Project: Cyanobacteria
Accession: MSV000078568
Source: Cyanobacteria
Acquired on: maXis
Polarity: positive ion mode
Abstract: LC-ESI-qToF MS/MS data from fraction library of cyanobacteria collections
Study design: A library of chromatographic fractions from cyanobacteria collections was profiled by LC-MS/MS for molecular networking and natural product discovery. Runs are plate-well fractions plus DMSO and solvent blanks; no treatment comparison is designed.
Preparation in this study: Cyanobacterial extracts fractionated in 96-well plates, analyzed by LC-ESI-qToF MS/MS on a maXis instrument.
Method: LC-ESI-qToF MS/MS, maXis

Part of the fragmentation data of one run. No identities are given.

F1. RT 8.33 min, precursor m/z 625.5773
218.0381 : 2014, 225.1405 : 2053, 226.9489 : 2926, 366.0337 : 1939, 421.2631 : 2091, 438.1915 : 1976, 451.2089 : 7224, 452.2184 : 4714, 465.2285 : 4448, 466.2363 : 6384, 467.2304 : 4637, 475.2507 : 3192, 477.2236 : 3230, 477.2943 : 2660, 491.1141 : 2357, 492.2193 : 5740, 493.2151 : 3192, 493.2561 : 7756, 494.2637 : 4637, 495.2697 : 2432, 503.2443 : 6576, 504.2485 : 2660, 521.2505 : 5624, 522.2635 : 4028, 523.2347 : 5397, 534.9095 : 2091, 537.2468 : 2812, 538.2580 : 7262, 539.2646 : 5358, 547.2271 : 3041, 565.2438 : 9999, 566.2460 : 7108, 567.2559 : 2357, 581.2731 : 2660, 585.7549 : 2280, 623.2468 : 2166

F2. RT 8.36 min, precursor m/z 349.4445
88.9781 : 2129, 133.0901 : 3430, 197.0842 : 3963, 205.1142 : 2839, 211.0699 : 2367, 216.2526 : 2367, 221.1046 : 2957, 251.1163 : 2306, 261.2432 : 2367, 279.1908 : 2129, 296.1951 : 2425, 306.1117 : 2603, 319.3914 : 2189, 333.2842 : 2306, 341.7964 : 2544, 346.2493 : 2484, 347.1438 : 3667, 347.2487 : 9999

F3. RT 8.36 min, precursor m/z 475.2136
103.0532 : 1069, 105.0671 : 1006, 106.9123 : 859, 121.0358 : 1174, 130.0638 : 964, 133.0925 : 839, 136.9651 : 964, 143.0389 : 881, 153.0670 : 1257, 173.1018 : 964, 209.0849 : 1237, 246.0530 : 964, 249.0459 : 1111, 249.0710 : 1111, 285.2577 : 859, 337.0675 : 1048, 350.1271 : 964, 366.9864 : 1027, 411.4358 : 964, 412.7041 : 859, 413.3106 : 839, 435.0021 : 2558, 436.0119 : 1153, 437.0029 : 9999, 438.0045 : 2810, 439.0030 : 6015, 440.0073 : 1593, 440.9995 : 2201, 445.0896 : 1027, 446.0809 : 1279, 448.0668 : 1048, 448.0936 : 1257, 457.1100 : 1153, 472.9800 : 2033, 473.0912 : 1446, 473.3346 : 859

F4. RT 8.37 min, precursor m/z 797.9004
127.0296 : 457, 137.0630 : 436, 158.9653 : 509, 201.0340 : 509, 277.2029 : 550, 278.1080 : 550, 284.1196 : 509, 331.1321 : 446, 345.2377 : 9945, 345.3518 : 478, 346.2437 : 2658, 347.2472 : 1651, 348.2608 : 457, 348.9962 : 561, 349.1671 : 540, 349.2697 : 9999, 350.1680 : 446, 350.2718 : 2263, 371.1567 : 457, 407.2210 : 457, 454.1158 : 498, 459.1542 : 529, 470.2953 : 488, 470.9799 : 446, 486.1358 : 529, 524.1912 : 571, 541.2935 : 706, 568.3624 : 457, 654.4020 : 644, 655.3802 : 519, 667.3996 : 613, 668.4047 : 768, 700.4187 : 457, 707.7205 : 488, 795.1985 : 748, 795.4974 : 446

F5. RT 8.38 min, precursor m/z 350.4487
158.8926 : 7853, 200.0225 : 9999, 209.0023 : 9999, 318.0908 : 8923, 332.3026 : 6782, 348.2608 : 8923

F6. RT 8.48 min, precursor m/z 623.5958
169.0212 : 4346, 193.0601 : 4671, 205.1597 : 5434, 226.9488 : 7934, 263.8351 : 7387, 265.1877 : 4781, 267.1484 : 4890, 283.1811 : 4456, 292.1781 : 4781, 299.1954 : 5649, 351.0843 : 4456, 460.2119 : 5000, 461.2218 : 4456, 466.2545 : 4456, 473.2667 : 6628, 477.2216 : 8365, 492.8929 : 7174, 499.2134 : 5434, 503.2495 : 4456, 504.2442 : 4562, 505.2507 : 6628, 515.2439 : 8584, 521.2601 : 5649, 523.2242 : 7278, 531.2394 : 7174, 533.2409 : 7824, 538.2571 : 6084, 541.2144 : 9124, 550.2498 : 9999, 551.2572 : 9999, 559.2319 : 7606, 561.2311 : 4562, 562.2357 : 4890, 578.3003 : 5000, 591.2966 : 4671, 606.2865 : 7387

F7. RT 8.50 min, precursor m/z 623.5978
158.9586 : 1327, 252.1547 : 1377, 407.2196 : 1922, 460.2206 : 1769, 476.2190 : 1803, 477.2282 : 3113, 478.2295 : 2194, 485.2341 : 3640, 487.2436 : 1361, 493.2294 : 1565, 499.2064 : 1548, 503.2422 : 5307, 504.2481 : 2875, 506.2336 : 1599, 514.2327 : 1718, 515.2404 : 4474, 516.2444 : 3284, 517.2383 : 3231, 521.2505 : 1956, 522.2513 : 2059, 531.2366 : 5937, 532.2407 : 3096, 533.2468 : 2925, 534.2578 : 1327, 535.2243 : 1412, 549.2484 : 4302, 550.2520 : 9999, 551.2644 : 9084, 552.2612 : 3096, 559.2343 : 9099, 560.2363 : 5138, 561.2427 : 2535, 577.2423 : 2194, 578.2526 : 1973, 605.2743 : 3897, 606.2751 : 3827

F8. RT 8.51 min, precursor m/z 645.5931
151.0165 : 4038, 254.0947 : 3845, 278.8977 : 4422, 280.1219 : 4616, 286.9836 : 5383, 288.9318 : 4809, 294.1707 : 4616, 301.1875 : 3943, 371.1597 : 3654, 373.2172 : 4232, 405.2870 : 4134, 414.2729 : 4327, 429.9333 : 3750, 457.3684 : 4520, 459.2129 : 4422, 489.7475 : 4327, 509.2195 : 4327, 537.2159 : 4616, 547.2711 : 4134, 553.2267 : 3750, 556.8550 : 3943, 570.2458 : 5095, 572.2357 : 9999, 574.2536 : 4616, 575.3992 : 3943, 581.2115 : 3845, 596.7124 : 3654, 601.2900 : 3654, 608.0322 : 4711, 612.5002 : 4711, 628.2748 : 4232, 630.2413 : 4038, 631.1408 : 4520, 637.1435 : 3845, 642.3876 : 3845, 642.4310 : 5577

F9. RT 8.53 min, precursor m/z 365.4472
149.0909 : 3754, 166.0949 : 1087, 192.9877 : 1322, 193.1227 : 1578, 195.0970 : 1194, 222.1558 : 4115, 223.1615 : 2132, 234.1613 : 938, 237.1398 : 1727, 247.1677 : 938, 249.0733 : 1066, 251.1576 : 1642, 252.1551 : 981, 262.1580 : 1066, 263.1588 : 9999, 264.1626 : 3966, 274.1099 : 981, 275.1650 : 1151, 277.1026 : 959, 277.1714 : 1600, 280.0749 : 1173, 291.2428 : 1364, 296.1838 : 959, 303.1033 : 981, 306.1803 : 938, 308.1017 : 959, 308.2682 : 1258, 311.1175 : 959, 312.1101 : 1300, 324.1082 : 1173, 333.1101 : 1024, 342.1169 : 2559, 347.2504 : 4542, 348.2601 : 1536, 363.1582 : 1642, 363.2411 : 959

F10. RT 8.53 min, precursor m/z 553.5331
141.0559 : 7868, 199.0522 : 6719, 215.0773 : 7211, 226.9468 : 5737, 234.1734 : 7211, 248.2324 : 5899, 292.8954 : 7536, 376.8543 : 6719, 402.2160 : 5899, 417.2179 : 7211, 419.1303 : 6719, 419.1859 : 4262, 420.0800 : 6228, 420.1763 : 5737, 438.6988 : 7702, 469.7873 : 9999, 472.7634 : 6553, 551.2669 : 9667

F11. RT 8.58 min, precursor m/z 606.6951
263.1284 : 2060, 379.1650 : 1758, 426.1934 : 1236, 438.0211 : 1401, 444.0172 : 1236, 449.2315 : 1346, 459.2365 : 1236, 460.2505 : 1208, 469.0817 : 1428, 477.2228 : 1318, 485.2355 : 1786, 486.2027 : 1758, 492.1071 : 1208, 503.2418 : 1813, 513.2284 : 2087, 513.7837 : 1263, 518.2100 : 1676, 521.2841 : 1401, 531.2424 : 9999, 537.2548 : 1208, 543.1192 : 1291, 550.2546 : 4367, 550.3347 : 1236, 551.2559 : 1483, 559.2292 : 3515, 560.2401 : 1977, 563.2485 : 1318, 568.2104 : 1346, 577.2431 : 2032, 590.2231 : 1318, 591.2589 : 8764, 592.2649 : 4670, 594.9991 : 1511, 603.4088 : 2280, 603.4888 : 1621, 604.4178 : 2966

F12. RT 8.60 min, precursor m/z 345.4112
97.9492 : 1691, 109.1001 : 1691, 119.0868 : 1582, 127.1081 : 1619, 137.0909 : 1762, 155.1044 : 9999, 155.8573 : 1799, 156.1084 : 1727, 163.1443 : 2840, 165.1608 : 1474, 171.1261 : 1619, 173.1151 : 1907, 173.1359 : 2086, 187.1511 : 2122, 201.1488 : 6149, 206.9164 : 1582, 207.8935 : 1511, 211.1654 : 1654, 224.0047 : 1654, 233.2234 : 2877, 246.0655 : 2015, 251.2330 : 1546, 261.2161 : 1834, 275.0637 : 1474, 275.1957 : 1691, 277.7001 : 1654, 279.2275 : 4784, 283.2249 : 1762, 288.1011 : 1654, 291.2268 : 1691, 297.8687 : 1546, 307.0768 : 1582, 307.2610 : 4245, 323.8228 : 1834, 325.0952 : 1870, 329.3098 : 1546

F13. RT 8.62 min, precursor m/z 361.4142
83.9664 : 1404, 110.0333 : 1433, 141.0494 : 1349, 149.0161 : 1377, 151.1026 : 1597, 167.0946 : 1377, 179.0993 : 2065, 180.1081 : 2175, 180.9884 : 1460, 193.0815 : 5426, 193.1181 : 2727, 194.1245 : 2425, 199.1344 : 1625, 208.1458 : 2425, 209.1464 : 2672, 211.1279 : 1377, 223.1319 : 2287, 226.9568 : 2699, 234.1603 : 2038, 235.1278 : 4407, 236.1398 : 2754, 246.1968 : 1460, 249.1423 : 2782, 250.1432 : 2782, 261.1460 : 5617, 262.1489 : 4902, 275.1588 : 9999, 276.1622 : 2782, 277.8495 : 1570, 286.3108 : 2120, 304.1637 : 3773, 305.1709 : 1653, 331.1107 : 1817, 339.2632 : 1901, 347.2584 : 2094, 359.2236 : 3911

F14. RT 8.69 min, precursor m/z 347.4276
68.0432 : 1127, 90.9825 : 865, 136.1280 : 825, 138.8319 : 886, 167.0943 : 1046, 185.1501 : 805, 189.8938 : 785, 218.2056 : 724, 218.2555 : 865, 232.0444 : 1067, 240.9021 : 765, 254.9934 : 805, 257.1937 : 765, 265.7129 : 1188, 270.2338 : 1026, 282.1607 : 1046, 300.9601 : 946, 301.1051 : 785, 304.1407 : 705, 308.9062 : 886, 309.2841 : 966, 328.2018 : 966, 335.3925 : 865, 345.2372 : 9999

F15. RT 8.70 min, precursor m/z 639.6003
121.1014 : 2864, 173.9509 : 3040, 239.0496 : 2922, 252.8849 : 3040, 295.7122 : 2631, 339.0720 : 2747, 352.8424 : 2980, 361.2388 : 4443, 371.1871 : 3273, 373.1562 : 2864, 391.0150 : 2689, 404.2507 : 3215, 451.2039 : 4912, 453.1999 : 3155, 465.2223 : 3799, 466.2304 : 9999, 491.2094 : 3624, 492.2417 : 4736, 493.2114 : 4032, 493.2595 : 3098, 496.2513 : 2922, 497.0273 : 2980, 523.2373 : 5143, 537.2449 : 4032, 538.2566 : 7188, 539.2567 : 6606, 540.2470 : 3799, 547.2261 : 3682, 548.2258 : 3624, 549.2397 : 4208, 550.2526 : 2807, 565.2502 : 7308, 590.7788 : 2689, 608.2587 : 3917, 621.3028 : 2747, 637.2878 : 5613

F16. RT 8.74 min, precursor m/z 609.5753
146.1058 : 4060, 158.9651 : 5050, 210.0793 : 4851, 226.9653 : 5050, 271.0947 : 4456, 288.9288 : 4851, 309.2105 : 4158, 313.2737 : 8215, 321.6669 : 4554, 358.1508 : 4158, 391.2864 : 4753, 418.2071 : 4655, 432.2555 : 4158, 463.2259 : 4456, 475.2076 : 6040, 480.0955 : 5050, 485.2281 : 5841, 486.2062 : 9999, 486.7408 : 4851, 495.0862 : 4851, 503.2375 : 4358, 516.7778 : 4456, 532.2469 : 8019, 534.7392 : 4655, 538.2556 : 4554, 540.3719 : 4949, 550.2540 : 6435, 560.2469 : 4256, 572.9962 : 4158, 591.2628 : 6435, 606.2042 : 4554, 606.3953 : 5543, 606.8853 : 4158, 607.2552 : 7824, 607.2914 : 8215, 607.7679 : 8317

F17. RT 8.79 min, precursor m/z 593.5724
170.0990 : 1993, 265.1100 : 1405, 271.0817 : 1405, 305.9197 : 1863, 333.1226 : 1438, 347.2555 : 1699, 352.1626 : 1503, 417.2114 : 1470, 431.2160 : 1405, 445.2064 : 1405, 459.1966 : 2353, 460.2256 : 2843, 461.2360 : 1666, 462.2270 : 3594, 473.2305 : 1928, 477.2357 : 1438, 488.2655 : 1536, 493.2432 : 3562, 505.2210 : 1634, 506.2245 : 1699, 511.3959 : 1470, 532.2230 : 1470, 532.5837 : 1830, 533.2546 : 9999, 534.2573 : 5751, 535.2628 : 3007, 547.2673 : 1895, 558.1385 : 1470, 563.3827 : 1863, 565.2361 : 1928, 565.2712 : 2256, 572.2061 : 1568, 575.2468 : 1438, 589.7203 : 1960, 590.1649 : 1699, 591.3858 : 1438

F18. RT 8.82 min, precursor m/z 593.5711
131.0891 : 1045, 158.9627 : 908, 314.1637 : 888, 335.2687 : 908, 353.2201 : 888, 379.9712 : 908, 414.2007 : 1026, 431.1886 : 1164, 434.2346 : 927, 447.2162 : 1578, 448.2262 : 1460, 448.2997 : 1006, 459.2243 : 1164, 460.2290 : 1953, 461.2369 : 1894, 481.1513 : 888, 491.2316 : 888, 492.2040 : 967, 505.2277 : 1420, 507.2377 : 1203, 533.2527 : 9999, 534.2569 : 4083, 534.3668 : 967, 535.2689 : 1538, 538.1082 : 908, 539.1102 : 1085, 547.3511 : 967, 549.2179 : 927, 560.2935 : 1203, 561.2452 : 947, 561.2880 : 1499, 562.2451 : 1045, 565.2816 : 1637, 566.2673 : 927, 580.2014 : 986, 590.0682 : 908

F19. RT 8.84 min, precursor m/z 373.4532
134.0928 : 7256, 142.0292 : 7256, 152.0553 : 6614, 166.0159 : 6288, 207.1194 : 9999, 283.1509 : 5967, 288.1212 : 6775, 297.1031 : 6935, 313.1981 : 6614, 316.1949 : 8224, 331.0703 : 6449, 333.2752 : 6128, 333.9439 : 5646, 336.2203 : 5646, 365.3413 : 7577, 370.2677 : 5646, 371.1624 : 9513, 371.2775 : 8710

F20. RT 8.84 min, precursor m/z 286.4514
199.1060 : 9999, 210.0823 : 8078, 220.9358 : 7501, 226.0999 : 8078, 265.8784 : 6925, 284.2972 : 7309

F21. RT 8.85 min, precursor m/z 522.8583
160.0911 : 4087, 163.1086 : 4625, 196.0575 : 9999, 219.0853 : 4193, 226.9504 : 4518, 270.3080 : 7098, 271.3315 : 5594, 284.2871 : 4409, 361.3021 : 3981, 373.2563 : 4840, 374.2641 : 4946, 380.1341 : 5378, 387.2549 : 3981, 456.8545 : 5268, 483.5549 : 4303, 503.3063 : 3871

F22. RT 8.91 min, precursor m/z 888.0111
172.0901 : 858, 179.1220 : 973, 184.0716 : 676, 231.1967 : 726, 259.0768 : 726, 270.0771 : 973, 362.9441 : 874, 416.7745 : 759, 444.2019 : 742, 449.2189 : 726, 478.2101 : 742, 515.2448 : 726, 522.2160 : 874, 531.2446 : 1254, 536.2454 : 1056, 548.2429 : 2276, 549.2474 : 1814, 549.3177 : 693, 550.2543 : 709, 551.2737 : 808, 559.2394 : 1204, 563.2886 : 759, 591.2598 : 1699, 592.2577 : 1385, 608.2666 : 1336, 609.2710 : 9999, 610.2745 : 3695, 611.2781 : 1089, 612.2899 : 693, 627.4735 : 775, 646.2933 : 891, 686.6169 : 792, 753.5458 : 676, 772.0187 : 858, 812.7741 : 693, 815.4481 : 693

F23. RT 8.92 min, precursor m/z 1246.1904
175.0023 : 363, 226.9489 : 391, 301.2055 : 549, 359.1385 : 503, 486.2893 : 335, 497.4360 : 512, 532.2372 : 345, 574.2692 : 428, 579.6556 : 391, 580.3744 : 372, 605.2737 : 1499, 622.7475 : 363, 623.2863 : 9999, 623.3821 : 428, 624.2888 : 3379, 624.3953 : 372, 625.2913 : 1545, 626.2811 : 391, 634.8868 : 391, 643.2215 : 428, 661.2320 : 382, 664.1190 : 345, 699.4606 : 456, 710.4045 : 419, 758.2427 : 372, 799.0875 : 456, 827.1376 : 345, 853.1998 : 354, 896.2916 : 345, 898.4195 : 400, 931.5876 : 410, 1051.9236 : 372, 1168.5696 : 391, 1242.1456 : 354, 1242.7628 : 391, 1244.0748 : 391

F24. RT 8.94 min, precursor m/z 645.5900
102.9483 : 622, 196.0717 : 588, 301.2143 : 610, 342.2015 : 610, 372.2005 : 577, 447.2479 : 699, 469.2571 : 699, 477.2712 : 688, 501.2291 : 843, 509.2361 : 633, 518.2681 : 610, 533.2529 : 943, 537.2238 : 9999, 538.2270 : 3685, 539.2308 : 1021, 553.2247 : 622, 555.2368 : 1188, 556.2352 : 1753, 558.2287 : 610, 567.4052 : 710, 571.2357 : 799, 572.2401 : 743, 573.2413 : 1088, 581.2144 : 2675, 582.2253 : 1898, 583.2207 : 710, 584.4130 : 733, 601.2809 : 1687, 602.2821 : 1009, 607.4281 : 888, 625.4362 : 2829, 627.2584 : 3285, 628.2632 : 633, 629.2798 : 743, 642.0691 : 622, 643.2480 : 721

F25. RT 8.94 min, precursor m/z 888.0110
179.8045 : 586, 210.0826 : 480, 226.2798 : 492, 313.1986 : 574, 332.1615 : 480, 374.2068 : 480, 388.0508 : 562, 396.4286 : 480, 439.3594 : 574, 452.0536 : 527, 488.0948 : 668, 504.2422 : 691, 515.2512 : 539, 521.2598 : 773, 522.0846 : 503, 531.2331 : 1019, 532.2418 : 574, 535.2281 : 503, 537.2324 : 503, 547.3287 : 539, 548.2455 : 784, 549.2524 : 1476, 550.2442 : 796, 559.2234 : 726, 564.2705 : 550, 591.2605 : 3056, 592.2671 : 1405, 593.2545 : 644, 608.2567 : 1417, 609.2686 : 9999, 610.2765 : 3195, 611.2827 : 679, 645.5001 : 503, 668.2641 : 527, 789.2251 : 492, 884.4833 : 644

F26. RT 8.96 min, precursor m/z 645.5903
206.0473 : 1389, 207.0882 : 1389, 211.0643 : 1512, 253.2018 : 1512, 266.1059 : 1821, 287.0823 : 1482, 301.2084 : 2871, 311.1683 : 1760, 332.0563 : 1389, 389.1804 : 1729, 411.2343 : 1512, 447.9213 : 1482, 461.2443 : 1420, 483.2318 : 1976, 511.3382 : 1697, 526.2665 : 1729, 527.7465 : 1913, 533.2571 : 1976, 534.2643 : 2007, 536.8911 : 1512, 537.2245 : 9999, 538.2280 : 6268, 549.4907 : 1420, 554.2304 : 2285, 572.2360 : 1913, 573.2450 : 1913, 578.2404 : 1636, 581.2123 : 4352, 585.4566 : 1420, 585.9294 : 1667, 601.2733 : 1821, 605.4365 : 1636, 607.4253 : 4815, 624.4821 : 1451, 625.4268 : 3581, 643.3830 : 1482

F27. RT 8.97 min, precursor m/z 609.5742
113.0170 : 1991, 123.0406 : 2157, 187.1430 : 1701, 239.1577 : 2075, 270.2375 : 2364, 301.1781 : 1784, 306.2571 : 1742, 311.1594 : 1784, 312.1817 : 2033, 313.2690 : 3277, 342.1479 : 1784, 357.1430 : 1825, 397.3640 : 1825, 450.1446 : 1742, 462.2509 : 2075, 463.2299 : 2199, 477.2385 : 1701, 486.2471 : 1701, 487.2392 : 2075, 502.2318 : 1825, 503.2378 : 1701, 505.2552 : 1866, 521.2654 : 2282, 532.2455 : 1825, 535.2879 : 1908, 550.2539 : 9999, 551.2571 : 4356, 559.2445 : 2157, 565.2698 : 2488, 566.4575 : 2199, 573.3879 : 1742, 577.5645 : 1742, 591.2506 : 2324, 592.2720 : 2115, 606.2201 : 1866, 607.2579 : 3650

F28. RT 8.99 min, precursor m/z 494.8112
95.0797 : 6961, 155.0783 : 6426, 158.9614 : 7140, 187.0613 : 6783, 190.9978 : 6605, 219.0973 : 8572, 226.9488 : 7318, 242.2786 : 8210, 244.8902 : 7497, 259.1153 : 7140, 270.3127 : 4286, 296.0171 : 6961, 329.2524 : 6961, 375.0655 : 9999, 385.1866 : 7853, 453.7809 : 8394, 460.2123 : 6783, 472.2115 : 8572, 480.9554 : 6248, 492.8138 : 7853

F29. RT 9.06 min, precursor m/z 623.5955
155.0213 : 4466, 196.0575 : 4758, 267.2656 : 4466, 276.2726 : 5145, 283.8143 : 4271, 300.1910 : 4175, 322.1705 : 4271, 354.8975 : 4658, 357.2742 : 4370, 379.2115 : 4658, 423.2518 : 4271, 476.2200 : 9999, 476.2759 : 5049, 477.2289 : 4271, 485.2238 : 7375, 487.2348 : 5145, 506.1182 : 4271, 507.0317 : 4271, 515.2586 : 5629, 521.2190 : 8058, 527.2797 : 5049, 531.2419 : 6215, 532.2385 : 9317, 533.2223 : 5145, 533.2630 : 5824, 534.2565 : 4271, 535.2437 : 6116, 550.2521 : 8641, 551.2571 : 9900, 553.2623 : 4271, 554.3609 : 4854, 557.3163 : 5437, 559.2297 : 8250, 569.3160 : 4370, 606.2683 : 4271, 607.2682 : 4271

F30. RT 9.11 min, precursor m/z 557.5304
163.0757 : 8332, 217.1138 : 7596, 220.9360 : 9257, 226.9545 : 9999, 237.2168 : 7222, 255.2797 : 7780, 270.2766 : 7964, 271.1114 : 8332, 277.1797 : 7964, 279.1211 : 7222, 279.2615 : 6480, 302.0937 : 6664, 336.9214 : 8332, 356.9050 : 5741, 358.8822 : 6854, 381.3147 : 6854, 404.1632 : 8332, 406.9641 : 7222, 428.0839 : 7038, 432.1651 : 9999, 481.3177 : 9257, 487.4309 : 9073, 522.3252 : 6854, 554.3665 : 8705, 554.8673 : 6480, 555.2470 : 7038, 555.3690 : 9257
